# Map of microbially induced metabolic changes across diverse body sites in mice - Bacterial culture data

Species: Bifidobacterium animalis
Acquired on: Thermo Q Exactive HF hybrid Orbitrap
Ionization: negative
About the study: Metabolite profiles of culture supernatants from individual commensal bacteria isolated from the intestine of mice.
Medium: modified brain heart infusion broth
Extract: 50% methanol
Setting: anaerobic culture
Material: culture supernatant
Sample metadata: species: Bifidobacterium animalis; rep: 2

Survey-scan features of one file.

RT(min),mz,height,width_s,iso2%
0.74,231.930,4.8e5,9,2
0.74,96.960,2.8e5,4,-
0.74,124.954,2.1e5,4,-
0.74,59.996,1.6e5,3,-
0.74,98.949,1.5e5,3,-
0.74,130.944,1.2e5,4,-
0.74,187.941,1.1e5,9,-
0.75,116.928,1.8e6,7,3
0.75,117.928,2.1e5,7,-
0.76,85.999,5.1e5,4,-
0.76,185.924,2.3e5,4,-
0.76,139.931,1.9e5,4,-
0.79,216.853,1.6e5,7,-
0.81,135.970,2.5e5,4,-
0.81,155.873,1.5e5,4,-
0.81,316.737,1.4e5,8,-
0.81,247.808,1.3e5,4,-
0.81,224.802,1.1e5,4,-
0.84,228.123,1.3e5,2,-
0.85,99.925,5.7e5,12,-
0.86,312.835,2.2e5,12,2
0.92,89.024,2.8e6,4,-
0.92,161.045,2.4e5,8,-
0.92,229.032,2.0e5,3,-
0.92,260.969,1.8e5,3,-
0.93,200.092,8.5e5,4,-
0.93,156.102,2.3e5,4,-
0.94,197.807,4.6e5,9,46
0.94,112.985,3.4e5,10,-
0.94,103.040,3.0e5,4,-
0.95,195.810,3.6e5,9,-
0.98,234.819,1.9e5,12,-
0.99,207.050,1.7e5,7,2
0.99,165.040,1.5e5,6,-
0.99,101.024,1.4e5,6,-
1.05,188.949,1.7e5,6,2
1.05,171.946,1.7e5,8,3
1.07,135.970,1.2e5,12,3
1.10,111.019,2.6e6,12,1
1.13,186.076,1.5e5,11,-
1.14,298.941,1.3e5,27,4
1.15,105.960,1.5e5,5,-
1.19,207.050,1.1e5,14,9
1.21,161.045,1.3e5,14,-
1.42,147.066,2.4e5,13,-
1.47,158.045,1.6e5,7,-
1.55,343.138,4.3e5,18,1
1.65,169.991,6.1e5,5,4
1.65,126.001,5.3e5,5,3
1.65,116.920,4.2e5,164,-
1.65,172.097,2.4e5,11,-
1.70,128.017,5.2e5,5,4
1.70,84.009,1.5e5,9,-
1.70,172.007,1.1e5,5,3
1.71,158.081,2.7e5,11,-
1.81,116.035,1.1e5,12,-
1.82,73.029,6.7e5,14,-
1.82,216.943,6.4e5,13,3
1.82,118.022,5.4e5,14,1
1.82,257.027,2.6e5,14,2
1.83,117.019,1.3e7,14,1
1.83,99.008,2.8e5,14,-
1.90,135.970,2.1e5,19,-
2.01,178.050,3.5e5,8,-
2.29,119.034,2.5e6,18,1
2.35,225.087,2.6e6,17,1
2.35,241.118,1.0e6,21,1
2.68,130.050,3.0e5,14,-
2.69,190.053,4.4e5,13,4
2.69,227.103,4.3e5,20,-
2.90,122.024,3.2e5,14,-
2.90,176.038,1.2e5,14,-
2.92,228.032,1.9e5,13,-
2.92,259.074,1.4e5,20,-
3.21,227.103,1.1e6,13,1
3.22,131.071,9.7e5,8,-
3.22,183.933,6.9e5,9,3
3.22,117.055,2.5e5,8,3
3.22,83.025,1.7e5,5,-
3.24,84.009,7.3e5,46,-
3.24,134.894,6.1e5,45,-
3.24,165.055,5.7e5,11,-
3.24,136.891,1.9e5,21,-
3.24,139.944,1.3e5,11,-
3.26,243.061,2.2e5,16,1
3.26,289.066,1.4e5,16,-
3.28,200.858,2.6e5,11,-
3.28,258.097,2.2e5,8,-
3.28,234.819,1.5e5,7,-
3.34,225.087,1.2e6,10,1
3.34,114.019,4.3e5,8,-
3.34,218.102,1.2e5,19,-
3.39,211.071,1.0e6,10,-
3.40,275.102,1.6e5,11,-
3.41,118.004,1.3e5,4,-
3.44,213.087,6.2e5,9,1
3.44,188.949,3.1e5,36,-
3.47,90.009,2.8e5,6,-
3.48,105.960,5.5e5,6,-
3.50,126.904,4.4e5,13,-
3.52,244.081,7.1e5,7,1
3.52,200.092,2.1e5,7,-
3.52,316.737,1.1e5,9,-
3.54,89.024,1.0e7,65,-
3.54,75.008,2.6e5,47,-
3.56,105.989,5.0e5,9,-
3.57,197.807,6.6e5,52,48
3.58,261.087,3.7e5,7,-
3.58,201.037,1.9e5,42,-
3.60,195.810,5.3e5,51,-
3.60,90.027,3.5e5,65,-
3.60,245.059,2.6e5,6,-
3.62,129.019,1.5e5,6,-
3.64,85.999,1.3e5,6,-
3.68,199.071,3.0e6,7,1
3.68,315.118,7.8e5,7,1
3.68,130.087,4.8e5,8,-
3.68,173.092,3.3e5,8,-
3.68,187.006,2.2e5,5,4
3.68,116.920,1.6e5,14,-
3.68,244.967,1.1e5,25,-
3.73,151.025,2.3e6,11,-
3.85,137.035,6.5e5,10,-
3.87,57.975,1.2e6,10,-
3.87,148.007,1.8e5,8,-
3.88,149.045,2.8e5,12,-
3.88,239.076,2.8e5,9,-
3.88,220.813,2.3e5,18,-
3.88,116.071,1.7e5,6,-
3.91,135.970,2.9e5,16,-
3.91,210.087,2.7e5,8,-
3.91,218.816,2.5e5,18,-
3.92,57.975,2.2e6,3,7
3.95,178.880,1.5e6,13,43
3.95,157.900,9.5e5,17,4
3.95,264.828,6.9e5,3,28
3.95,287.835,5.3e5,3,-
3.95,241.822,4.2e5,7,65
3.95,199.880,1.5e5,4,-
3.96,192.033,7.2e5,7,4
4.00,172.061,1.8e5,7,-
4.01,71.014,1.1e5,6,-
4.05,99.925,4.8e5,43,-
4.05,249.087,1.2e5,8,-
4.05,274.118,1.1e5,8,-
4.06,216.050,5.7e5,8,2
4.06,164.071,2.3e5,5,-
4.06,207.076,2.2e5,5,-
4.10,157.011,2.8e5,78,-
4.10,247.808,1.9e5,15,-
4.10,227.103,1.2e5,6,-
4.11,157.050,2.3e5,9,-
4.12,119.975,4.8e5,6,-
4.13,316.737,2.8e5,13,-
4.13,241.082,2.7e5,7,-
4.13,318.736,1.1e5,13,-
4.14,243.967,1.5e6,29,-
4.14,134.894,7.5e5,17,-
4.14,136.891,2.3e5,17,-
4.14,354.202,2.1e5,11,-
4.14,115.003,1.8e5,6,-
4.14,224.802,1.5e5,26,-
4.17,126.904,1.3e6,13,-
4.17,244.967,1.6e5,29,-
4.18,269.086,2.4e6,17,2
4.18,82.954,3.6e5,3,-
4.18,306.967,2.4e5,11,-
4.19,264.071,1.1e6,18,-
4.19,116.928,7.3e5,113,-
4.19,105.989,1.9e5,24,-
4.19,171.065,1.3e5,8,-
4.20,179.055,7.5e6,15,1
4.20,57.975,2.6e6,6,-
4.20,225.060,1.8e6,15,2
4.20,185.056,1.2e6,8,1
4.20,113.024,7.9e5,16,-
4.20,101.024,5.2e5,19,-
4.20,59.013,4.8e5,15,-
4.20,180.059,4.8e5,15,-
4.20,333.998,4.6e5,11,3
4.20,365.118,4.2e5,7,-
4.20,119.034,3.2e5,15,-
4.20,211.071,2.7e5,8,-
4.20,278.980,1.8e5,12,-
4.20,216.035,1.8e5,13,-
4.21,87.008,1.7e5,18,-
4.21,391.134,1.1e5,7,-
4.23,57.975,3.0e6,4,-
4.23,215.032,2.8e6,14,-
4.23,217.029,9.9e5,14,-
4.23,161.045,9.2e5,16,-
4.23,71.014,8.9e5,15,-
4.23,157.900,8.2e5,13,-
4.23,82.954,3.9e5,5,-
4.23,131.034,2.2e5,17,-
4.23,180.875,1.8e5,15,-
4.23,84.951,1.3e5,8,-
4.24,178.880,2.1e6,15,-
4.24,143.034,6.3e5,17,-
4.24,264.828,2.8e5,6,25
